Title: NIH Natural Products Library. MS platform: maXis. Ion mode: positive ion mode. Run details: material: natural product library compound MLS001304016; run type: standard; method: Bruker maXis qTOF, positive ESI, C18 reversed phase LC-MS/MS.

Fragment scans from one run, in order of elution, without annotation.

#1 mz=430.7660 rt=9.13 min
95.083;27 / 146.116;25 / 147.077;34 / 158.961;61 / 174.137;26 / 179.806;28 / 226.951;20 / 254.982;23 / 264.991;30 / 309.269;24 / 311.294;100 / 312.297;40 / 313.882;14 / 344.782;3 / 355.153;25 / 371.161;26 / 387.201;13 / 428.318;17

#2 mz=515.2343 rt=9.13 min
104.998;59 / 105.012;40 / 105.997;32 / 107.967;33 / 115.022;100 / 116.031;45 / 130.019;41 / 133.032;39 / 134.157;38 / 135.057;31 / 143.016;97 / 144.020;72 / 161.018;31 / 198.975;28 / 199.985;29 / 213.051;28 / 224.153;24 / 264.933;29 / 269.242;22 / 287.042;32 / 329.242;26 / 336.782;33 / 348.188;14 / 371.169;46 / 379.110;36 / 420.863;17 / 494.587;22 / 513.396;15

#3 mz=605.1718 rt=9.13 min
162.936;5 / 227.947;5 / 257.224;5 / 265.958;9 / 266.961;5 / 275.741;4 / 299.185;5 / 331.249;4 / 349.173;4 / 354.141;5 / 357.896;7 / 366.220;4 / 369.212;10 / 448.811;4 / 501.721;6 / 519.380;4 / 537.394;100 / 538.042;5 / 538.393;28 / 539.394;20 / 541.237;4 / 575.881;5 / 579.354;5 / 582.697;7 / 602.483;4 / 603.300;5 / 603.397;5 / 603.446;4

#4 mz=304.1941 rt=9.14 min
150.813;4 / 183.171;33 / 212.234;100 / 213.205;13 / 213.235;31 / 214.020;40

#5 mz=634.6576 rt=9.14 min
149.133;12 / 158.965;75 / 191.008;14 / 225.887;9 / 226.951;100 / 227.013;9 / 230.110;13 / 234.889;10 / 283.257;9 / 297.188;9 / 311.285;22 / 363.927;8 / 364.957;16 / 377.271;10 / 430.897;9 / 479.260;14 / 537.354;10 / 537.394;10 / 579.363;12 / 583.149;8 / 587.386;9 / 615.410;11 / 631.391;9 / 631.531;9 / 632.357;10 / 632.411;9 / 632.447;10 / 632.587;8

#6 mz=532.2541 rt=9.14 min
104.999;31 / 115.023;67 / 116.022;23 / 133.029;32 / 143.017;100 / 158.960;30 / 163.152;37 / 203.144;36 / 209.009;28 / 226.957;26 / 227.944;33 / 230.820;20 / 247.866;17 / 282.156;25 / 293.740;13 / 357.253;28 / 369.361;4 / 373.204;24 / 383.205;36 / 412.017;4 / 496.834;33 / 529.329;28 / 529.375;19 / 529.778;37 / 530.360;22 / 530.401;26

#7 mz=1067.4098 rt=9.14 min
158.968;8 / 226.949;20 / 263.203;9 / 313.174;17 / 320.863;10 / 345.242;8 / 362.916;8 / 424.878;9 / 453.182;10 / 454.207;9 / 465.201;8 / 471.410;8 / 521.255;11 / 537.389;35 / 541.862;8 / 551.098;10 / 551.412;18 / 551.813;9 / 552.215;10 / 552.397;14 / 553.123;10 / 553.367;100 / 553.437;8 / 554.376;34 / 555.366;30 / 556.361;10 / 731.600;9 / 826.888;9

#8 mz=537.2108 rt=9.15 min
143.019;60 / 162.943;58 / 164.078;63 / 230.931;56 / 251.129;70 / 265.967;69 / 284.783;62 / 298.345;79 / 308.744;59 / 309.756;58 / 327.247;62 / 328.094;63 / 336.705;71 / 338.178;55 / 351.919;55 / 369.204;100 / 372.197;60 / 390.682;64 / 393.133;64 / 395.318;73 / 396.653;70 / 480.960;58 / 503.295;64 / 507.869;78 / 509.386;67 / 517.481;81 / 533.296;60 / 534.286;63

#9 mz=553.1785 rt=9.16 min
95.929;30 / 162.940;48 / 164.068;31 / 199.135;32 / 226.959;42 / 231.930;38 / 243.200;34 / 283.254;37 / 297.339;20 / 298.344;67 / 298.913;30 / 299.336;26 / 311.295;23 / 313.178;100 / 321.152;27 / 350.122;22 / 359.864;30 / 366.231;24 / 371.157;30 / 483.924;34 / 516.798;32 / 525.298;25 / 537.880;22 / 550.629;50 / 551.311;29 / 551.381;27 / 551.596;24 / 551.628;43

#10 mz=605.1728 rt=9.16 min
226.950;4 / 242.930;5 / 289.813;4 / 293.184;5 / 301.219;6 / 329.249;5 / 330.192;7 / 333.062;4 / 347.164;4 / 382.691;4 / 448.258;5 / 469.303;4 / 491.992;5 / 504.976;4 / 517.359;4 / 536.981;7 / 537.160;6 / 537.207;5 / 537.392;100 / 538.398;40 / 539.395;23 / 539.705;7 / 540.378;5 / 540.463;4 / 557.949;8 / 565.141;5 / 603.348;5 / 603.406;6

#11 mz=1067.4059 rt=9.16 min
216.917;7 / 226.953;8 / 253.186;8 / 282.949;8 / 313.184;27 / 358.231;7 / 360.808;8 / 362.921;8 / 368.875;7 / 380.750;9 / 451.674;7 / 466.699;10 / 505.280;10 / 520.769;8 / 537.393;24 / 539.392;10 / 550.507;8 / 551.402;7 / 553.286;16 / 553.366;100 / 554.372;73 / 555.370;22 / 556.363;18 / 557.356;7 / 594.172;9 / 677.886;9 / 728.819;8 / 1065.639;8

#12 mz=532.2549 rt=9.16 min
105.007;31 / 115.023;22 / 115.030;16 / 115.034;25 / 115.098;16 / 117.019;21 / 133.036;28 / 135.898;11 / 140.139;26 / 143.015;100 / 145.018;27 / 161.023;19 / 177.078;19 / 244.920;25 / 260.163;15 / 275.179;26 / 301.205;19 / 326.333;9 / 329.719;23 / 332.137;14 / 377.217;17 / 396.197;20 / 482.393;21 / 487.323;15 / 487.385;20 / 529.384;23 / 529.420;21 / 530.359;21

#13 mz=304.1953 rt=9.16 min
110.105;33 / 205.810;36 / 212.236;100 / 213.240;40 / 261.140;40 / 268.051;27 / 274.176;35 / 292.186;28 / 302.187;18

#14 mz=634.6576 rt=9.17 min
141.995;15 / 158.964;74 / 160.988;9 / 162.989;9 / 203.047;11 / 226.949;100 / 227.139;13 / 227.241;10 / 227.956;10 / 262.899;11 / 282.273;11 / 311.288;14 / 314.217;9 / 315.658;8 / 346.045;11 / 362.923;9 / 371.161;9 / 428.351;14 / 440.338;9 / 487.354;13 / 501.324;8 / 511.405;8 / 521.305;10 / 530.735;13 / 565.132;8 / 566.074;11 / 589.703;15 / 632.636;15

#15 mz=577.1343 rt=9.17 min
122.933;26 / 129.985;28 / 135.119;31 / 158.964;26 / 168.932;48 / 169.934;37 / 178.934;23 / 187.956;37 / 188.945;31 / 222.944;30 / 224.944;30 / 228.954;23 / 240.960;100 / 241.955;28 / 242.960;22 / 271.307;22 / 282.296;26 / 371.157;28 / 372.164;33 / 383.135;34 / 409.147;28 / 409.201;28 / 410.138;26 / 411.150;41 / 544.310;23 / 549.234;32 / 557.643;37 / 575.404;26

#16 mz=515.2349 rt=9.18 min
97.102;5 / 105.000;11 / 115.021;15 / 116.020;4 / 116.054;3 / 117.017;5 / 133.030;10 / 142.935;3 / 143.015;100 / 144.022;10 / 144.989;4 / 145.018;5 / 161.026;9 / 176.057;4 / 226.950;4 / 241.035;2 / 242.922;4 / 283.042;2 / 329.207;6 / 337.044;4 / 358.186;4 / 379.070;5 / 382.173;3 / 479.987;3 / 482.292;5 / 495.463;3 / 513.337;5 / 513.400;5

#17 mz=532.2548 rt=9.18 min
105.000;16 / 115.016;26 / 118.919;11 / 142.900;10 / 143.015;100 / 144.019;21 / 145.157;11 / 161.020;12 / 174.000;11 / 184.890;14 / 218.903;13 / 224.958;14 / 226.947;12 / 227.253;7 / 230.925;9 / 242.918;13 / 271.900;12 / 295.146;4 / 318.809;9 / 328.090;12 / 365.797;9 / 371.149;3 / 375.923;14 / 469.329;9 / 487.349;6 / 529.393;9

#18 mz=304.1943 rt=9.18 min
100.954;45 / 158.114;18 / 175.026;34 / 178.873;47 / 212.235;100 / 213.248;33 / 290.169;9 / 292.149;31

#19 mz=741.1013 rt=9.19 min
102.944;28 / 158.963;100 / 173.078;34 / 179.088;29 / 216.917;27 / 225.113;33 / 226.951;34 / 240.961;34 / 265.973;28 / 294.921;27 / 311.288;32 / 312.283;33 / 323.038;36 / 331.974;35 / 369.265;30 / 473.044;30 / 521.305;31 / 537.392;34 / 538.408;40 / 587.376;27 / 670.882;29 / 684.956;35 / 702.675;34 / 708.952;34 / 736.970;28 / 737.485;29 / 738.488;36 / 738.576;37

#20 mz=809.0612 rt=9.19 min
158.963;31 / 159.969;14 / 197.980;18 / 225.083;13 / 226.952;100 / 227.959;12 / 228.951;14 / 234.736;23 / 242.930;12 / 243.067;12 / 256.194;11 / 258.906;16 / 265.947;16 / 336.931;12 / 338.343;15 / 438.177;19 / 470.844;16 / 493.188;12 / 537.392;38 / 538.383;32 / 539.403;13 / 540.181;16 / 567.253;11 / 573.361;14 / 574.338;16 / 580.330;14 / 680.437;12 / 737.462;16

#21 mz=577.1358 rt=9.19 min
158.964;15 / 168.938;34 / 186.947;17 / 187.950;13 / 188.103;15 / 207.117;13 / 226.941;18 / 230.931;16 / 238.907;10 / 240.960;100 / 241.961;19 / 242.961;41 / 243.970;11 / 256.223;14 / 256.905;13 / 256.966;16 / 302.229;12 / 337.106;11 / 357.139;14 / 394.314;14 / 409.144;38 / 410.151;11 / 411.144;15 / 543.405;12 / 554.606;17 / 559.765;11 / 575.364;11 / 575.405;14

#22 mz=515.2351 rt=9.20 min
105.000;21 / 106.003;9 / 111.123;8 / 115.023;24 / 115.059;6 / 116.025;8 / 119.021;9 / 133.034;8 / 135.024;8 / 136.093;6 / 143.016;100 / 144.017;22 / 145.013;17 / 158.079;7 / 158.961;10 / 161.026;13 / 162.029;8 / 174.084;7 / 243.886;6 / 274.802;6 / 329.212;6 / 364.796;7 / 376.100;6 / 433.225;6 / 469.260;8 / 471.284;5 / 513.278;8 / 513.342;6

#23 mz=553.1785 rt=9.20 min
149.029;36 / 207.082;29 / 219.988;29 / 260.124;26 / 270.972;28 / 283.257;30 / 298.327;29 / 299.350;14 / 313.184;61 / 316.269;24 / 321.940;29 / 391.926;24 / 437.977;24 / 496.181;34 / 497.463;24 / 504.380;7 / 510.334;29 / 514.682;4 / 528.274;41 / 528.646;19 / 529.305;33 / 550.625;100 / 551.316;24 / 551.404;19 / 551.621;49

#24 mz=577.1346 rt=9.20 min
129.964;30 / 129.987;36 / 158.965;36 / 166.111;26 / 168.940;43 / 170.939;29 / 172.936;37 / 174.939;38 / 186.942;23 / 196.077;26 / 226.950;27 / 238.198;27 / 238.908;29 / 240.956;100 / 241.941;21 / 242.956;65 / 243.955;28 / 306.890;24 / 313.162;21 / 375.194;34 / 409.143;25 / 411.148;19 / 412.157;32 / 435.128;21 / 439.448;28 / 506.331;19 / 575.389;24 / 575.459;31

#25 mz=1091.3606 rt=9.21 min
100.854;5 / 154.128;5 / 158.961;8 / 199.174;5 / 200.953;5 / 226.947;7 / 240.856;5 / 240.957;30 / 241.961;5 / 294.951;6 / 333.698;5 / 334.684;6 / 346.700;5 / 362.932;6 / 409.146;29 / 410.145;14 / 410.877;5 / 411.143;5 / 411.198;5 / 466.227;5 / 503.598;7 / 577.329;100 / 577.438;5 / 578.337;35 / 578.414;5 / 579.328;41 / 580.342;15 / 581.347;7

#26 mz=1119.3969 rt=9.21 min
226.951;5 / 232.889;6 / 262.844;6 / 266.964;7 / 333.313;6 / 370.229;7 / 442.868;13 / 476.809;6 / 480.292;7 / 482.152;6 / 483.827;7 / 498.915;6 / 506.887;6 / 510.855;7 / 519.275;6 / 536.384;6 / 536.832;8 / 537.392;100 / 538.216;6 / 538.397;40 / 539.393;22 / 540.379;6 / 540.426;6 / 601.252;6 / 607.490;6 / 634.850;6 / 641.809;6 / 728.823;6

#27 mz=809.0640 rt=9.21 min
123.901;40 / 158.964;90 / 182.890;54 / 184.893;79 / 187.081;46 / 226.949;93 / 235.964;43 / 283.273;48 / 287.932;38 / 329.899;39 / 333.807;35 / 358.913;40 / 375.328;40 / 406.219;36 / 431.772;42 / 473.811;38 / 537.386;100 / 538.396;68 / 539.399;33 / 552.550;33 / 572.127;33 / 576.830;41 / 610.245;37 / 676.766;33 / 743.462;45 / 771.745;46 / 775.110;33 / 806.468;40

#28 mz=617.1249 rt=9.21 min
142.931;27 / 146.939;28 / 165.022;23 / 168.940;39 / 180.950;51 / 204.981;32 / 206.968;27 / 208.977;32 / 214.004;26 / 214.153;25 / 219.005;36 / 230.999;48 / 240.959;100 / 241.966;36 / 242.951;35 / 254.975;24 / 261.045;40 / 275.068;38 / 289.073;34 / 329.112;50 / 330.107;39 / 331.115;40 / 409.148;36 / 411.143;43 / 419.169;27 / 577.336;90 / 579.333;24 / 580.336;46

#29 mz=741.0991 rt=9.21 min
112.894;22 / 149.136;23 / 158.962;22 / 200.953;14 / 216.920;19 / 221.973;18 / 226.957;100 / 242.939;24 / 242.964;17 / 266.967;16 / 302.852;13 / 320.895;12 / 387.921;17 / 422.881;16 / 437.179;28 / 469.803;16 / 518.404;24 / 537.389;16 / 538.410;14 / 577.323;12 / 605.397;13 / 651.334;14 / 657.341;19 / 685.430;18 / 696.426;15 / 737.472;13 / 737.511;26 / 738.508;36

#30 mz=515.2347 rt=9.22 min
105.001;16 / 105.036;10 / 106.005;9 / 106.950;8 / 106.999;8 / 114.965;10 / 115.021;60 / 116.025;9 / 119.010;10 / 121.010;10 / 133.025;7 / 135.029;7 / 143.017;100 / 144.021;23 / 144.049;7 / 161.030;7 / 219.033;9 / 226.947;7 / 230.983;8 / 240.912;8 / 270.196;8 / 282.882;7 / 284.229;10 / 287.129;7 / 297.081;8 / 321.234;8 / 329.212;9 / 479.237;8

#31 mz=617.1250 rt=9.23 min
106.911;16 / 134.941;25 / 162.936;24 / 180.945;27 / 182.940;15 / 186.950;29 / 202.969;23 / 216.985;21 / 218.980;18 / 220.000;17 / 220.976;33 / 224.955;15 / 229.808;18 / 233.001;16 / 240.959;100 / 241.961;21 / 242.955;33 / 261.044;29 / 288.155;16 / 329.069;18 / 329.111;21 / 331.109;29 / 485.234;15 / 527.969;17 / 577.328;55 / 578.218;16 / 578.317;38 / 579.329;26

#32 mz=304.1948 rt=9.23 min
97.961;21 / 116.926;16 / 127.964;70 / 131.877;53 / 134.938;51 / 138.978;40 / 152.996;46 / 157.020;56 / 162.103;39 / 162.935;54 / 177.189;6 / 178.950;48 / 180.947;44 / 191.038;41 / 208.983;22 / 212.237;100 / 216.917;38

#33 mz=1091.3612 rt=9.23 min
130.994;5 / 226.945;7 / 240.959;6 / 241.975;8 / 242.921;5 / 242.958;12 / 262.905;7 / 374.882;6 / 401.942;6 / 405.141;7 / 408.348;8 / 409.144;10 / 411.141;12 / 439.144;6 / 467.813;8 / 526.754;8 / 530.756;7 / 537.392;5 / 541.537;7 / 570.885;6 / 576.381;5 / 577.330;100 / 577.653;6 / 578.333;24 / 579.330;68 / 579.448;7 / 580.333;8 / 650.821;6

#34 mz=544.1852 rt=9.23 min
143.002;38 / 143.061;34 / 144.960;32 / 146.968;34 / 148.915;35 / 162.936;61 / 175.859;33 / 180.943;49 / 182.939;62 / 190.975;36 / 195.927;47 / 204.977;35 / 208.975;33 / 216.985;34 / 218.062;38 / 218.989;35 / 222.972;54 / 232.992;41 / 233.020;37 / 234.955;58 / 234.990;34 / 236.992;33 / 254.953;39 / 259.031;57 / 261.040;57 / 275.060;36 / 329.100;100 / 348.128;38

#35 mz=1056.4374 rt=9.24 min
537.394;100 / 538.396;67 / 539.395;27 / 540.391;7

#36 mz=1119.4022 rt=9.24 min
226.950;24 / 243.952;6 / 270.953;8 / 293.947;7 / 306.890;7 / 329.104;9 / 393.469;8 / 405.153;6 / 418.782;7 / 449.063;6 / 458.445;9 / 459.098;9 / 466.251;6 / 474.912;7 / 517.137;8 / 537.393;100 / 537.750;7 / 538.009;9 / 538.399;29 / 539.398;21 / 542.529;7 / 651.883;6 / 713.490;9 / 740.828;6 / 826.806;7 / 837.076;7 / 840.546;7 / 890.612;7

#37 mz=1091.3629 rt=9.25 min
129.013;6 / 129.989;7 / 158.964;8 / 186.948;6 / 226.948;14 / 240.954;13 / 242.956;17 / 306.890;12 / 309.385;7 / 346.708;6 / 351.931;7 / 353.329;6 / 388.856;10 / 409.151;23 / 411.137;15 / 413.161;7 / 472.846;8 / 482.765;7 / 563.412;8 / 577.332;100 / 577.511;7 / 578.336;33 / 579.332;47 / 579.392;6 / 580.332;15 / 581.318;7 / 582.331;7 / 900.196;6

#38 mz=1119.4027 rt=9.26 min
102.091;8 / 158.956;8 / 175.957;8 / 226.951;12 / 270.259;8 / 306.880;7 / 330.113;12 / 332.827;9 / 336.840;8 / 341.366;7 / 393.311;8 / 410.149;8 / 437.120;6 / 439.120;7 / 455.069;6 / 459.832;7 / 469.809;8 / 469.938;6 / 490.867;6 / 508.794;7 / 531.888;8 / 537.395;100 / 538.398;36 / 539.362;8 / 539.406;10 / 544.023;7 / 603.544;7 / 763.767;7

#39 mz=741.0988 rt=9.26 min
158.964;100 / 214.081;48 / 223.144;38 / 226.954;77 / 254.874;31 / 265.951;29 / 284.142;7 / 311.977;29 / 397.812;33 / 412.223;28 / 413.732;20 / 421.896;49 / 464.706;30 / 468.037;33 / 515.731;36 / 533.321;42 / 537.401;51 / 537.442;40 / 609.234;38 / 631.716;34 / 671.414;32 / 697.442;47 / 738.507;44 / 739.510;38

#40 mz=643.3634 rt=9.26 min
103.871;44 / 121.015;100 / 137.007;40 / 142.929;37 / 158.961;57 / 162.994;55 / 174.003;32 / 198.998;37 / 201.182;51 / 218.969;33 / 241.957;31 / 242.962;35 / 259.012;29 / 283.264;34 / 301.206;39 / 345.793;38 / 360.125;40 / 371.276;37 / 373.298;50 / 389.268;28 / 391.304;38 / 409.142;29 / 412.797;20 / 499.797;23 / 537.391;30 / 539.613;16 / 573.300;58 / 643.370;67

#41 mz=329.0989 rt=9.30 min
96.967;34 / 113.982;30 / 116.928;47 / 118.926;26 / 128.988;26 / 133.951;29 / 134.940;49 / 144.939;33 / 146.934;62 / 148.917;36 / 153.010;28 / 158.981;31 / 160.955;32 / 162.862;27 / 162.932;51 / 164.949;47 / 172.926;26 / 172.949;29 / 177.020;27 / 180.947;100 / 182.940;29 / 185.947;26 / 208.974;29 / 210.964;29 / 221.085;36 / 236.989;36 / 273.050;36 / 299.136;40

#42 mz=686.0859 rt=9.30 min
134.078;36 / 163.976;49 / 172.092;34 / 172.160;38 / 179.040;21 / 194.084;48 / 219.832;38 / 219.965;28 / 267.016;26 / 285.018;32 / 313.180;25 / 323.761;35 / 331.948;13 / 332.140;24 / 332.834;35 / 335.304;28 / 342.798;28 / 402.787;5 / 415.121;36 / 537.394;100 / 538.399;29 / 539.406;41 / 549.477;22 / 607.785;14 / 623.429;32 / 660.678;30

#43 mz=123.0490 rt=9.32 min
106.063;50 / 107.074;100 / 108.066;29 / 120.081;27

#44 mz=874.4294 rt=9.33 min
158.969;38 / 200.954;36 / 226.955;40 / 261.053;43 / 262.899;26 / 282.889;35 / 321.841;41 / 354.976;29 / 360.234;26 / 469.778;23 / 489.831;38 / 501.083;45 / 522.819;30 / 525.832;24 / 531.424;22 / 537.389;90 / 538.402;100 / 539.021;21 / 539.400;38 / 542.418;17 / 544.144;15 / 547.650;52 / 577.113;35 / 623.762;22 / 668.112;15 / 752.794;27 / 803.510;38 / 812.579;32

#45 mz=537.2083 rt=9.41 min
105.960;57 / 162.925;67 / 174.900;64 / 211.057;61 / 214.917;64 / 216.982;70 / 235.015;77 / 240.884;55 / 250.937;64 / 288.770;61 / 288.889;55 / 294.873;70 / 301.776;65 / 310.902;54 / 323.811;52 / 346.904;100 / 351.789;68 / 352.050;61 / 365.200;67 / 386.168;65 / 392.372;52 / 398.749;74 / 400.866;58 / 454.725;61 / 462.734;75 / 484.678;65 / 496.820;78 / 500.242;77

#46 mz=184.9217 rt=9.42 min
98.962;100 / 99.123;6 / 100.932;26 / 100.954;18 / 101.951;21 / 114.958;63 / 116.972;78 / 117.960;19 / 117.979;25 / 118.968;47 / 125.967;24 / 126.966;92 / 127.159;8 / 127.964;18 / 128.963;18 / 130.952;37 / 132.947;12 / 135.981;25 / 140.953;19 / 141.027;21 / 144.884;20 / 145.018;24 / 148.972;36 / 149.031;8 / 156.890;7 / 158.949;21 / 170.093;6 / 171.100;18

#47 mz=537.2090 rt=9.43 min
176.946;76 / 186.026;66 / 193.982;59 / 214.910;100 / 216.988;64 / 222.950;60 / 232.923;64 / 239.102;60 / 240.909;69 / 246.945;70 / 250.899;63 / 254.058;63 / 353.796;69 / 361.417;69 / 364.825;79 / 370.100;80 / 378.149;69 / 378.285;61 / 380.339;63 / 380.863;76 / 385.183;73 / 388.812;59 / 402.386;73 / 416.359;60 / 432.836;79 / 468.511;76 / 472.158;99 / 524.951;71

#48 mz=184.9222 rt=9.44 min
97.968;40 / 98.960;100 / 99.969;40 / 100.956;33 / 101.952;41 / 101.967;34 / 102.950;47 / 105.897;40 / 107.104;38 / 114.959;32 / 115.960;41 / 115.977;22 / 116.969;76 / 117.124;16 / 117.955;29 / 118.967;34 / 119.084;34 / 119.968;27 / 128.969;56 / 130.951;32 / 132.947;34 / 140.913;35 / 140.949;32 / 149.058;31 / 155.061;35 / 169.074;36 / 180.950;33 / 182.022;29

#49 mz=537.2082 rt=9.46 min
101.951;79 / 105.003;82 / 182.057;84 / 183.934;87 / 212.909;63 / 232.932;66 / 255.927;66 / 311.155;63 / 320.917;72 / 322.791;63 / 331.372;66 / 363.745;76 / 363.855;64 / 384.227;81 / 392.305;63 / 406.669;63 / 416.810;66 / 416.980;69 / 423.484;72 / 425.284;67 / 425.329;70 / 447.164;75 / 458.796;73 / 464.697;87 / 472.794;100 / 478.885;72 / 489.201;79 / 500.246;66

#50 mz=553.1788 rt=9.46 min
95.009;45 / 115.966;40 / 117.963;100 / 119.952;37 / 120.077;43 / 166.933;34 / 169.100;42 / 183.950;39 / 214.914;37 / 232.926;42 / 254.915;37 / 277.900;45 / 283.827;59 / 305.146;57 / 312.188;40 / 348.801;38 / 389.378;45 / 400.189;60 / 400.838;38 / 410.935;49 / 432.928;49 / 436.949;63 / 446.819;47 / 466.742;36 / 468.283;37 / 480.319;42 / 501.850;60 / 518.773;48

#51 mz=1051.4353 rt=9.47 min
129.051;21 / 140.911;19 / 225.809;15 / 234.152;23 / 313.815;14 / 417.184;15 / 537.393;100 / 538.079;9 / 538.391;45 / 540.404;18 / 541.487;15 / 554.148;10 / 569.679;13 / 588.786;23 / 610.772;11 / 623.037;11 / 636.783;16 / 686.312;12 / 742.818;9 / 748.056;12 / 751.594;17 / 759.861;16 / 789.938;17 / 790.240;17 / 822.258;22 / 925.553;23 / 1022.962;13 / 1048.512;11
